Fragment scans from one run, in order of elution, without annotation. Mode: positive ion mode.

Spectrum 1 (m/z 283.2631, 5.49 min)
[83.080]=45|[89.054]=14|[97.094]=36|[99.078]=23|[101.055]=18|[109.098]=19
[110.098]=26|[111.078]=29|[122.101]=22|[123.036]=18|[125.089]=37|[129.087]=26
[135.110]=83|[137.130]=43|[139.106]=19|[139.133]=30|[143.101]=47|[147.104]=20
[153.116]=46|[157.117]=41|[163.145]=36|[165.167]=22|[167.141]=29|[169.196]=21
[172.149]=31|[177.163]=18|[182.156]=18|[195.170]=20|[217.870]=14|[243.129]=17
[243.855]=14|[247.241]=100|[248.258]=31|[265.261]=59|[266.260]=16|[279.787]=17

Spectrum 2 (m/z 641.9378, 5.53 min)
[108.080]=9|[165.128]=8|[175.131]=8|[179.143]=8|[233.175]=8|[258.216]=8
[261.098]=10|[277.151]=12|[313.268]=8|[321.212]=8|[341.902]=8|[360.259]=9
[366.138]=8|[372.183]=11|[389.242]=10|[392.308]=10|[410.347]=9|[417.173]=8
[430.294]=11|[469.326]=8|[505.465]=10|[515.871]=8|[562.340]=10|[565.248]=9
[569.039]=13|[609.289]=10|[621.513]=8|[626.546]=9|[638.414]=10|[638.501]=14
[638.954]=9|[639.291]=12|[639.459]=32|[640.378]=10|[640.427]=37|[641.937]=100

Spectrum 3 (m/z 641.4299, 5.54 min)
[89.065]=5|[145.097]=3|[155.099]=5|[175.142]=4|[277.099]=4|[311.216]=4
[336.082]=3|[337.095]=3|[341.212]=3|[355.228]=3|[359.187]=4|[361.163]=3
[393.300]=4|[410.975]=3|[413.170]=4|[422.080]=4|[426.738]=4|[482.374]=3
[484.801]=3|[512.326]=4|[539.637]=4|[539.825]=3|[556.424]=3|[583.287]=3
[585.268]=4|[607.229]=4|[624.617]=3|[629.072]=3|[637.381]=3|[638.356]=5
[638.450]=4|[638.471]=6|[639.304]=7|[639.346]=3|[639.483]=7|[641.430]=100

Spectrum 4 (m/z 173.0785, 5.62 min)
[117.954]=6|[131.924]=5|[131.948]=6|[151.945]=10|[173.076]=100

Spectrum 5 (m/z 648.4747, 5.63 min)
[79.058]=6|[99.073]=7|[101.084]=11|[108.080]=16|[111.112]=7|[115.071]=7
[117.088]=9|[127.073]=6|[134.087]=6|[137.104]=6|[157.122]=18|[175.132]=19
[204.145]=7|[215.143]=6|[232.166]=7|[233.181]=17|[245.143]=7|[279.099]=6
[287.191]=8|[293.215]=6|[322.240]=9|[337.106]=100|[338.106]=24|[349.273]=7
[351.243]=7|[357.295]=6|[365.134]=6|[410.127]=6|[584.787]=6|[588.389]=6
[592.478]=7|[645.389]=6|[645.490]=7|[645.537]=6|[646.394]=7|[646.587]=7

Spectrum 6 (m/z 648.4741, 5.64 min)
[87.040]=6|[95.080]=9|[101.091]=12|[108.085]=22|[117.083]=13|[118.090]=6
[123.000]=6|[133.101]=7|[138.005]=7|[166.122]=7|[175.132]=35|[176.140]=7
[191.128]=7|[191.176]=7|[204.151]=9|[233.171]=19|[269.011]=7|[289.202]=9
[291.218]=21|[299.130]=7|[337.105]=100|[338.116]=12|[353.166]=6|[400.728]=7
[426.318]=8|[485.371]=7|[495.419]=8|[502.474]=10|[551.329]=7|[563.329]=6
[577.316]=6|[610.422]=6|[612.533]=7|[631.351]=7|[645.472]=14|[646.436]=6

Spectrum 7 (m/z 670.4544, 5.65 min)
[83.078]=5|[121.101]=6|[173.010]=4|[212.161]=4|[215.143]=5|[261.108]=5
[281.056]=5|[297.239]=4|[331.170]=4|[337.099]=9|[359.031]=5|[386.943]=4
[391.314]=5|[395.318]=5|[447.306]=5|[453.233]=5|[505.333]=7|[508.994]=5
[521.278]=6|[544.341]=5|[607.441]=6|[613.342]=5|[631.387]=5|[632.377]=5
[637.457]=5|[661.445]=10|[667.447]=18|[667.505]=4|[667.789]=5|[667.950]=4
[668.010]=6|[668.121]=11|[668.438]=5|[668.569]=5|[668.773]=8|[670.453]=100

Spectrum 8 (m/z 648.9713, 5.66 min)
[82.942]=5|[87.040]=7|[99.070]=6|[108.082]=12|[111.066]=7|[115.076]=8
[117.086]=19|[118.088]=9|[137.103]=17|[159.145]=8|[163.067]=6|[166.125]=13
[175.134]=24|[195.145]=8|[215.158]=7|[233.173]=28|[253.210]=9|[269.182]=7
[279.207]=6|[291.712]=8|[320.218]=9|[333.204]=7|[335.189]=9|[337.069]=16
[337.106]=100|[356.071]=6|[373.266]=6|[414.431]=7|[505.366]=10|[551.298]=6
[593.193]=6|[645.435]=9|[645.500]=6|[647.310]=11|[647.407]=12|[647.468]=8

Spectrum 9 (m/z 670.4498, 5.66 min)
[117.085]=6|[158.983]=7|[175.197]=5|[190.099]=7|[244.168]=5|[252.952]=7
[284.266]=6|[308.204]=5|[327.124]=5|[337.111]=5|[347.260]=5|[370.817]=5
[381.083]=6|[388.765]=8|[407.331]=5|[419.245]=5|[423.244]=5|[436.718]=5
[487.463]=5|[505.340]=5|[507.331]=5|[544.336]=5|[615.282]=5|[615.396]=5
[626.202]=5|[639.460]=6|[641.237]=6|[644.582]=5|[652.484]=5|[653.899]=5
[667.457]=17|[667.565]=8|[667.770]=10|[668.490]=5|[668.542]=6|[670.455]=100

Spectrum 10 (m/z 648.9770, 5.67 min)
[87.038]=14|[108.082]=13|[115.068]=8|[117.086]=10|[127.084]=6|[157.119]=8
[166.131]=10|[173.122]=5|[175.131]=31|[177.132]=6|[186.124]=7|[190.899]=5
[233.171]=10|[262.192]=22|[287.148]=5|[298.231]=6|[337.104]=100|[338.124]=12
[338.290]=6|[385.958]=6|[394.246]=5|[395.808]=6|[409.271]=6|[425.304]=7
[455.297]=7|[483.268]=6|[483.366]=13|[523.385]=6|[579.505]=5|[586.272]=7
[633.479]=8|[645.444]=8|[645.488]=6|[645.590]=6|[647.362]=6|[647.444]=14

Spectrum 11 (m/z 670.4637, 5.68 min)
[89.059]=12|[150.060]=12|[215.143]=22|[217.110]=10|[220.215]=13|[233.073]=18
[273.185]=12|[291.204]=10|[310.850]=17|[370.796]=13|[371.230]=11|[374.906]=17
[377.253]=10|[379.344]=12|[422.354]=10|[442.833]=16|[446.259]=15|[505.344]=12
[537.864]=12|[550.230]=14|[598.351]=17|[605.347]=15|[619.172]=11|[624.081]=11
[632.487]=11|[632.523]=11|[644.601]=17|[662.019]=19|[667.447]=65|[667.797]=37
[668.131]=15|[668.287]=15|[668.445]=14|[668.525]=29|[668.793]=13|[670.458]=100

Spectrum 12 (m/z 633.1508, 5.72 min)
[117.087]=3|[143.109]=3|[167.043]=3|[170.995]=3|[175.133]=6|[177.109]=3
[216.168]=3|[223.059]=12|[224.017]=4|[225.052]=6|[281.220]=3|[287.013]=4
[299.057]=3|[300.065]=3|[315.145]=4|[355.067]=10|[356.067]=4|[357.063]=15
[359.062]=4|[371.099]=12|[372.103]=7|[373.098]=18|[373.153]=4|[374.098]=3
[374.816]=3|[375.063]=3|[423.372]=3|[427.295]=3|[431.084]=3|[446.109]=5
[447.136]=6|[450.131]=3|[525.854]=3|[615.407]=7|[624.401]=3|[633.150]=100

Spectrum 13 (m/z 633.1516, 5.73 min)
[87.042]=3|[117.085]=4|[167.062]=1|[173.114]=1|[223.063]=4|[224.068]=2
[225.058]=2|[227.044]=1|[233.175]=2|[241.069]=1|[259.231]=2|[266.999]=1
[298.081]=2|[299.078]=2|[337.112]=1|[355.069]=5|[356.071]=3|[357.068]=4
[357.109]=1|[358.070]=3|[359.047]=1|[361.029]=1|[371.102]=3|[372.101]=4
[373.098]=9|[374.104]=5|[375.097]=2|[417.028]=1|[429.101]=2|[446.373]=2
[448.120]=2|[579.053]=1|[623.147]=1|[630.493]=2|[631.448]=1|[633.149]=100

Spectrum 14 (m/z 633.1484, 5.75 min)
[88.042]=8|[95.077]=12|[121.101]=9|[123.042]=7|[165.127]=10|[195.145]=12
[200.143]=11|[221.113]=12|[223.089]=7|[226.957]=8|[251.183]=9|[264.246]=8
[286.009]=7|[291.160]=10|[339.143]=7|[356.077]=10|[365.136]=9|[371.102]=9
[374.105]=11|[391.248]=10|[430.079]=8|[431.089]=8|[462.325]=9|[465.335]=8
[489.250]=9|[508.337]=7|[572.404]=8|[577.037]=9|[595.497]=7|[601.390]=7
[608.729]=8|[616.432]=9|[629.472]=18|[630.220]=8|[631.436]=28|[633.151]=100

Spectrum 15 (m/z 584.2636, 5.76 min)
[190.121]=2|[211.093]=2|[226.100]=3|[227.116]=3|[240.125]=4|[269.102]=2
[286.128]=25|[287.131]=6|[297.123]=3|[299.138]=100|[300.140]=15|[463.214]=2
[523.233]=2|[558.025]=2|[581.233]=3|[582.254]=8|[584.259]=27

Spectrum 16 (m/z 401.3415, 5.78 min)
[117.947]=4|[121.023]=5|[123.089]=5|[125.055]=5|[131.083]=4|[149.096]=4
[159.971]=3|[161.133]=10|[163.075]=7|[173.127]=5|[175.091]=3|[175.143]=5
[185.110]=4|[221.152]=4|[234.122]=3|[235.094]=4|[241.195]=3|[255.180]=3
[261.180]=4|[271.092]=6|[314.977]=5|[337.283]=3|[350.951]=3|[352.660]=4
[357.207]=3|[365.314]=5|[366.323]=5|[378.048]=8|[378.291]=5|[383.331]=14
[384.310]=5|[386.988]=6|[399.260]=9|[399.352]=8|[399.423]=6|[401.345]=100

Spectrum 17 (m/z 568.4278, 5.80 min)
[133.097]=18|[135.121]=8|[143.083]=13|[145.099]=13|[146.107]=7|[148.087]=9
[157.095]=7|[159.118]=9|[169.094]=5|[173.131]=5|[183.111]=16|[185.144]=5
[187.146]=11|[195.116]=6|[199.144]=6|[210.134]=5|[211.146]=6|[222.139]=5
[225.095]=5|[239.182]=5|[246.140]=5|[262.225]=5|[265.192]=6|[280.193]=6
[282.272]=5|[284.218]=5|[310.312]=6|[328.337]=5|[330.241]=5|[338.264]=10
[339.267]=9|[430.322]=13|[476.365]=11|[477.366]=8|[565.566]=7|[568.430]=100

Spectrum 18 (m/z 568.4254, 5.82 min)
[107.079]=9|[109.061]=10|[109.093]=10|[119.081]=15|[121.099]=20|[123.077]=13
[125.084]=10|[143.077]=9|[145.085]=10|[147.113]=12|[156.091]=9|[161.979]=11
[171.116]=13|[173.131]=15|[177.167]=11|[185.086]=12|[195.120]=15|[201.161]=10
[208.119]=9|[209.136]=17|[211.149]=14|[233.171]=10|[279.169]=11|[283.204]=10
[283.265]=10|[288.185]=9|[323.244]=11|[430.301]=11|[430.325]=19|[433.338]=10
[476.379]=19|[477.379]=17|[549.445]=11|[565.571]=22|[566.578]=13|[568.427]=100

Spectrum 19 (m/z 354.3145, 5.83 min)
[77.001]=10|[85.042]=8|[85.096]=6|[95.011]=9|[107.047]=7|[112.057]=6
[113.071]=8|[127.091]=6|[129.062]=5|[131.085]=20|[141.104]=6|[143.088]=7
[147.076]=12|[148.084]=7|[159.108]=6|[163.065]=9|[177.178]=7|[183.201]=6
[205.075]=6|[231.213]=6|[267.178]=6|[295.277]=5|[313.292]=33|[314.296]=12
[319.213]=7|[331.230]=7|[331.300]=100|[331.394]=7|[331.809]=9|[332.307]=24
[349.306]=19|[351.830]=9|[352.363]=18

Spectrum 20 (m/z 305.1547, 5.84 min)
[80.050]=9|[80.944]=4|[123.090]=7|[165.014]=4|[167.986]=5|[178.961]=5
[194.122]=5|[200.967]=4|[230.872]=5|[252.888]=5|[254.906]=4|[264.986]=4
[280.896]=17|[281.893]=4|[300.890]=5|[305.157]=100

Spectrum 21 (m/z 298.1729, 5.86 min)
[161.065]=64|[177.113]=100|[196.091]=68|[216.873]=58|[223.215]=81|[230.876]=94
[239.033]=64|[261.058]=55|[280.232]=61|[295.023]=61|[296.155]=87

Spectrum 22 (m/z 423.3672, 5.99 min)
[107.080]=7|[111.113]=7|[133.096]=21|[139.106]=8|[151.109]=13|[161.129]=7
[173.133]=8|[176.116]=9|[177.126]=12|[180.988]=11|[181.121]=8|[187.000]=7
[205.202]=18|[213.168]=9|[215.137]=9|[215.199]=11|[217.185]=17|[218.019]=8
[219.174]=37|[220.178]=11|[231.176]=12|[253.050]=7|[257.088]=9|[257.225]=11
[309.259]=10|[313.255]=8|[314.256]=9|[327.268]=63|[328.269]=25|[337.261]=8
[339.271]=23|[353.288]=10|[395.383]=11|[402.823]=10|[403.353]=10|[423.361]=100

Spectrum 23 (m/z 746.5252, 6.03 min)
[99.076]=15|[108.082]=17|[115.072]=20|[117.086]=68|[175.130]=34|[176.132]=14
[186.121]=46|[206.135]=14|[215.141]=64|[233.177]=16|[235.169]=12|[243.152]=15
[244.161]=32|[262.188]=13|[273.184]=29|[302.206]=30|[313.203]=13|[331.734]=14
[360.244]=14|[389.269]=17|[445.262]=13|[448.296]=12|[467.309]=17|[473.852]=13
[503.301]=12|[505.333]=26|[563.385]=27|[603.400]=13|[621.420]=16|[622.428]=20
[677.456]=16|[737.500]=20|[743.529]=21|[744.430]=12|[744.847]=100|[746.530]=19

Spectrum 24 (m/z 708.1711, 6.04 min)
[205.031]=5|[211.046]=7|[221.226]=5|[224.060]=5|[231.929]=5|[252.907]=5
[263.224]=6|[271.225]=6|[282.055]=6|[283.023]=5|[286.004]=6|[297.080]=7
[299.063]=7|[302.076]=5|[355.068]=5|[356.077]=6|[357.081]=17|[360.082]=6
[362.037]=8|[365.129]=12|[366.139]=6|[371.058]=7|[371.112]=7|[375.042]=5
[426.318]=7|[431.089]=10|[432.085]=5|[450.113]=6|[485.142]=4|[492.769]=7
[521.150]=5|[522.140]=5|[524.718]=5|[687.493]=7|[705.397]=8|[708.164]=100

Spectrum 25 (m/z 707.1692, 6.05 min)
[98.982]=2|[149.041]=3|[223.063]=7|[225.031]=2|[225.068]=3|[268.998]=2
[269.981]=2|[282.052]=2|[285.010]=7|[297.078]=3|[299.072]=4|[300.060]=5
[301.063]=3|[340.990]=2|[355.070]=4|[356.069]=11|[357.067]=10|[359.020]=3
[359.071]=3|[361.031]=2|[365.138]=3|[371.095]=9|[372.103]=6|[373.097]=9
[374.106]=4|[431.088]=5|[432.090]=4|[445.114]=2|[446.120]=7|[447.116]=7
[448.135]=3|[519.139]=2|[669.172]=2|[705.212]=2|[705.371]=3|[707.167]=100

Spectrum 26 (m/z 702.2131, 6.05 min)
[167.055]=8|[223.063]=60|[224.065]=7|[225.046]=9|[266.997]=13|[268.995]=5
[281.052]=12|[285.008]=19|[285.083]=6|[286.005]=9|[286.151]=5|[287.004]=5
[297.083]=33|[299.064]=34|[300.057]=8|[341.013]=13|[355.069]=68|[356.070]=17
[357.066]=19|[358.075]=8|[359.027]=22|[360.033]=10|[362.025]=7|[365.134]=7
[371.101]=100|[372.102]=34|[373.099]=22|[374.085]=10|[407.328]=6|[429.085]=38
[430.093]=27|[431.086]=15|[445.121]=54|[446.121]=18|[447.118]=19|[503.815]=5

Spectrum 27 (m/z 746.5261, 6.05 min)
[99.078]=30|[117.084]=30|[157.101]=62|[157.117]=40|[159.137]=23|[175.130]=39
[186.121]=86|[204.154]=57|[205.157]=20|[206.133]=22|[207.142]=18|[215.143]=100
[233.173]=23|[244.161]=60|[273.185]=55|[302.207]=45|[302.707]=35|[313.203]=30
[331.232]=51|[371.238]=27|[389.025]=29|[390.251]=19|[418.285]=35|[447.297]=55
[466.298]=33|[505.336]=45|[555.355]=19|[561.347]=28|[563.367]=35|[621.413]=24
[680.466]=27|[684.999]=18|[736.484]=19|[742.469]=19|[743.513]=19|[744.836]=59

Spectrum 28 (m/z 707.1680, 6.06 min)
[167.050]=4|[207.029]=3|[209.029]=3|[223.064]=3|[224.069]=3|[225.044]=4
[227.039]=4|[269.006]=3|[297.082]=6|[298.082]=5|[299.081]=4|[300.081]=3
[301.064]=4|[301.186]=3|[337.105]=4|[355.069]=4|[356.075]=5|[357.074]=9
[358.055]=4|[359.029]=3|[361.031]=8|[365.133]=5|[371.102]=5|[372.101]=13
[373.100]=10|[374.108]=4|[429.102]=4|[430.083]=4|[431.086]=7|[445.124]=3
[446.121]=3|[447.123]=8|[448.116]=7|[577.323]=3|[704.565]=3|[707.168]=100

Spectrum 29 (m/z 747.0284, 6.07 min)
[99.076]=12|[127.154]=14|[157.125]=17|[175.132]=11|[181.034]=15|[185.114]=15
[186.123]=65|[196.152]=11|[215.145]=41|[233.176]=12|[234.176]=11|[244.163]=15
[253.842]=14|[273.188]=15|[291.213]=14|[302.215]=24|[314.210]=12|[335.211]=11
[360.253]=11|[367.258]=12|[389.247]=32|[390.257]=14|[445.304]=12|[447.290]=34
[448.302]=20|[505.334]=22|[506.348]=23|[545.369]=12|[621.411]=12|[679.461]=21
[685.555]=11|[688.232]=11|[737.503]=18|[744.843]=94|[745.178]=59|[745.509]=100

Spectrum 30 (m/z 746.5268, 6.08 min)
[81.023]=11|[82.063]=11|[101.091]=14|[117.086]=24|[137.102]=12|[157.102]=17
[159.136]=15|[186.123]=21|[194.116]=11|[197.107]=13|[214.124]=11|[215.142]=20
[215.170]=20|[217.095]=13|[235.157]=14|[244.162]=54|[293.212]=11|[331.230]=21
[335.282]=11|[371.747]=14|[389.259]=32|[389.344]=11|[430.381]=15|[445.270]=16
[447.294]=26|[563.372]=13|[619.425]=18|[621.424]=26|[677.438]=17|[736.108]=14
[737.502]=12|[742.993]=17|[743.200]=33|[743.502]=23|[743.994]=14|[744.844]=100

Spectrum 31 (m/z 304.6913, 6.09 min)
[80.942]=37|[85.097]=47|[139.983]=67|[141.978]=53|[149.126]=39|[150.092]=49
[168.995]=35|[171.970]=100|[197.126]=47|[238.882]=43|[250.884]=43|[250.904]=71
[253.907]=43|[262.891]=78|[269.913]=33|[270.933]=31|[281.906]=53|[282.882]=31
[291.682]=57|[293.198]=90|[293.691]=73|[298.910]=73|[300.903]=41|[303.138]=39

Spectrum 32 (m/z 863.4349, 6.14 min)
[233.179]=7|[278.972]=10|[287.066]=6|[356.165]=6|[393.192]=7|[413.385]=7
[424.350]=7|[441.315]=8|[442.297]=7|[460.863]=6|[481.977]=7|[497.330]=7
[497.729]=11|[524.130]=7|[533.894]=6|[605.976]=9|[654.935]=8|[657.546]=8
[693.489]=8|[694.493]=6|[695.532]=100|[696.531]=44|[697.525]=24|[697.621]=8
[741.311]=7|[812.221]=7|[813.665]=9|[817.441]=12|[818.013]=6|[818.429]=8
[819.347]=7|[829.380]=6|[845.534]=10|[861.410]=9|[861.474]=6|[863.434]=17

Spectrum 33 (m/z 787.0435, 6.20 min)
[101.100]=6|[152.089]=6|[164.154]=4|[214.136]=8|[215.150]=5|[233.176]=5
[260.233]=4|[281.116]=4|[282.127]=5|[343.953]=4|[349.083]=4|[365.146]=4
[365.175]=5|[366.146]=6|[389.247]=7|[428.798]=5|[441.292]=5|[447.300]=7
[449.298]=5|[496.273]=5|[501.832]=4|[617.529]=4|[618.508]=4|[619.407]=7
[748.465]=4|[777.536]=5|[783.198]=4|[783.535]=4|[783.864]=5|[784.069]=13
[784.198]=13|[784.599]=4|[784.973]=4|[785.068]=6|[785.538]=10|[787.039]=100

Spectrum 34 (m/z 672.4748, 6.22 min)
[99.077]=25|[101.067]=9|[108.084]=14|[117.095]=12|[137.105]=11|[157.118]=14
[166.125]=17|[177.110]=8|[195.146]=21|[195.800]=8|[209.098]=7|[224.171]=18
[244.169]=20|[262.202]=8|[283.254]=17|[291.217]=9|[297.289]=7|[299.269]=8
[311.267]=12|[331.727]=9|[332.224]=7|[337.090]=7|[337.214]=7|[355.168]=8
[357.278]=100|[358.278]=27|[368.274]=7|[460.873]=8|[463.283]=9|[485.324]=10
[505.301]=7|[554.326]=7|[562.353]=8|[606.514]=11|[615.370]=8|[624.412]=7

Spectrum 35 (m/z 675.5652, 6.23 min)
[81.024]=4|[115.072]=4|[157.104]=4|[166.127]=7|[195.804]=4|[215.823]=5
[235.156]=4|[245.211]=4|[247.831]=4|[251.174]=5|[257.231]=4|[283.260]=4
[293.201]=4|[300.267]=5|[313.959]=5|[337.109]=7|[338.103]=5|[350.219]=4
[351.724]=4|[357.280]=100|[358.280]=19|[360.307]=4|[365.136]=10|[375.285]=6
[386.018]=4|[407.317]=5|[409.270]=4|[425.372]=5|[427.797]=5|[488.323]=4
[506.216]=5|[525.863]=4|[538.994]=4|[621.421]=6|[672.532]=5|[673.495]=7

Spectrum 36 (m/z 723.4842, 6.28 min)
[101.090]=10|[108.080]=6|[117.088]=4|[137.103]=11|[166.125]=4|[175.133]=8
[204.155]=4|[224.167]=4|[233.172]=4|[233.198]=4|[291.220]=5|[316.234]=4
[339.302]=4|[349.255]=6|[359.208]=5|[407.300]=4|[439.212]=12|[495.268]=10
[496.268]=14|[507.190]=4|[544.522]=4|[551.333]=14|[553.335]=5|[607.390]=29
[608.395]=19|[608.487]=4|[609.395]=5|[622.041]=4|[663.378]=7|[663.452]=100
[664.466]=34|[665.453]=7|[685.435]=27|[686.430]=11|[686.481]=6|[688.454]=4

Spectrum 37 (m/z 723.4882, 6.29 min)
[87.040]=3|[101.093]=5|[108.080]=5|[115.070]=5|[117.087]=5|[157.118]=3
[175.127]=7|[233.162]=3|[251.815]=3|[262.192]=6|[327.075]=4|[337.092]=3
[343.107]=3|[363.171]=4|[369.307]=3|[439.209]=6|[440.210]=3|[481.233]=3
[495.266]=19|[496.264]=8|[497.277]=6|[534.330]=4|[551.327]=44|[552.330]=14
[554.356]=3|[597.475]=3|[607.389]=46|[608.397]=33|[608.448]=3|[609.409]=4
[663.454]=100|[664.455]=60|[665.461]=8|[685.433]=46|[686.438]=20|[706.467]=3

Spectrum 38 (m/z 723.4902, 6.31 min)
[99.076]=3|[108.081]=2|[157.120]=3|[175.129]=3|[195.148]=2|[383.147]=9
[439.209]=8|[495.264]=24|[495.325]=2|[496.260]=4|[538.097]=2|[551.264]=2
[551.327]=20|[552.338]=10|[607.389]=38|[608.395]=13|[609.402]=2|[663.457]=100
[664.352]=3|[664.455]=34|[665.467]=9|[685.434]=27|[686.442]=11|[687.117]=2
[723.497]=2

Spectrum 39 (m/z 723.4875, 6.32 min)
[117.087]=2|[327.081]=2|[383.141]=2|[439.203]=6|[440.207]=3|[495.266]=15
[496.271]=4|[551.330]=22|[552.329]=9|[607.391]=25|[608.395]=12|[609.397]=5
[663.453]=100|[664.457]=48|[665.459]=12|[685.438]=24|[686.438]=6

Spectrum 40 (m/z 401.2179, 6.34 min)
[74.931]=7|[121.097]=7|[144.953]=6|[182.970]=6|[199.069]=6|[211.007]=8
[221.150]=7|[227.133]=6|[233.077]=6|[254.875]=5|[262.047]=8|[262.860]=7
[266.030]=5|[269.997]=6|[278.092]=8|[285.083]=5|[299.171]=7|[322.256]=9
[326.142]=7|[338.010]=8|[341.188]=6|[352.681]=100|[352.856]=7|[353.178]=33
[353.682]=18|[354.176]=6|[354.682]=19|[355.167]=6|[355.213]=5|[362.085]=6
[378.002]=11|[380.706]=9|[380.824]=6|[389.719]=8|[399.192]=6|[399.257]=6

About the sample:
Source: Homo sapiens
Mass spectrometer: maXis
Material: feces
Clinical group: healthy
Study: DrugMetabolism
Repository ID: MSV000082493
